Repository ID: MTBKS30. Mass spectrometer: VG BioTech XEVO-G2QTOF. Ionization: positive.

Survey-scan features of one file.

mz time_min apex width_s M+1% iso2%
178.051 2.54 3.4e2 10 - -
707.199 2.54 2.3e2 7 - -
332.135 2.54 1.9e2 4 - -
402.661 2.54 1.4e2 7 72 -
151.073 2.54 1.3e2 6 - -
209.151 2.55 5.1e2 4 - -
121.064 2.55 4.9e2 3 - -
154.086 2.55 1.8e2 12 - -
455.652 2.55 1.2e2 7 - -
122.096 2.57 4.7e2 2 - -
139.039 2.57 4.1e2 5 - -
186.957 2.57 1.5e2 16 - -
102.013 2.57 1.3e2 8 - -
135.101 2.58 4.7e2 4 - -
250.129 2.58 4.1e2 4 - -
387.149 2.58 3.1e2 5 26 -
412.155 2.58 2.6e2 8 - -
194.057 2.58 1.7e2 4 - -
319.093 2.58 1.6e2 5 - -
169.121 2.58 1.2e2 5 - -
179.068 2.58 1.1e2 7 - -
168.065 2.60 5.3e2 8 - -
984.354 2.60 2.8e2 4 48 -
297.089 2.60 1.5e2 8 - -
164.045 2.60 1.5e2 6 - -
139.075 2.60 1.3e2 10 - -
456.147 2.61 2.6e2 4 - -
539.195 2.61 2.3e2 5 - -
146.115 2.61 2.2e2 3 - -
130.008 2.61 2.0e2 18 - -
345.132 2.62 5.2e2 4 - -
193.069 2.62 2.8e2 10 - -
322.150 2.62 2.3e2 17 - -
455.151 2.62 2.1e2 8 - -
484.213 2.62 2.0e2 4 - -
139.035 2.62 1.2e2 6 - -
605.243 2.63 6.2e2 7 - -
404.227 2.63 5.5e2 4 - -
224.133 2.63 4.7e2 8 - -
181.047 2.63 3.6e2 17 - -
207.066 2.63 2.0e2 7 - -
449.146 2.63 1.3e2 8 - -
501.131 2.64 2.4e2 7 - -
111.019 2.64 1.8e2 10 - -
619.216 2.64 1.8e2 8 - -
145.051 2.64 1.7e2 11 - -
242.140 2.67 6.1e2 5 - -
747.143 2.67 2.5e2 11 - -
533.121 2.67 2.5e2 5 - -
202.951 2.67 1.3e2 8 - -
341.070 2.69 5.3e2 12 - -
723.189 2.69 2.9e2 14 - -
726.215 2.69 2.5e2 7 - -
356.118 2.69 2.0e2 13 - -
128.952 2.69 1.6e2 5 - -
121.028 2.69 1.4e2 8 - -
341.060 2.71 4.5e2 7 - -
511.181 2.71 2.9e2 6 - -
590.240 2.71 1.2e2 8 - -
167.068 2.73 2.1e2 19 - -
763.125 2.73 1.5e2 19 - -
808.116 2.75 5.1e2 7 49 -
736.667 2.75 4.1e2 6 - -
157.050 2.75 2.4e2 11 - -
328.120 2.75 1.9e2 10 - -
513.107 2.75 1.9e2 11 - -
662.165 2.75 1.8e2 12 - -
250.131 2.75 1.7e2 8 - -
804.153 2.75 1.7e2 7 - -
290.110 2.75 1.4e2 8 - -
125.095 2.75 1.2e2 10 - -
747.169 2.79 3.0e2 27 - -
499.194 2.79 2.7e2 10 - -
500.132 2.79 2.1e2 18 - -
403.073 2.79 1.9e2 15 - -
725.208 2.79 1.7e2 12 - -
745.131 2.79 1.5e2 8 - -
111.044 2.79 1.2e2 16 - -
674.150 2.81 2.5e2 9 - -
325.109 2.81 2.2e2 8 - -
727.213 2.81 2.1e2 20 - -
209.157 2.81 1.2e2 9 - -
499.153 2.83 4.0e2 11 37 -
127.074 2.83 3.5e2 11 - -
1415.360 2.83 3.1e2 17 - -
292.115 2.83 2.6e2 13 - -
735.151 2.85 3.9e2 11 - -
762.118 2.85 2.6e2 17 - -
481.131 2.85 1.5e2 12 - -
619.243 2.87 6.0e2 10 - -
499.117 2.87 5.5e2 6 - -
499.145 2.87 2.3e2 13 - -
658.169 2.87 2.0e2 15 - -
245.084 2.87 2.0e2 11 - -
339.043 2.87 1.8e2 8 - -
139.111 2.87 1.4e2 12 - -
619.265 2.92 3.5e2 9 - -
723.208 2.92 1.4e2 14 - -
111.019 2.92 1.3e2 11 - -
666.220 2.94 6.0e2 11 - -
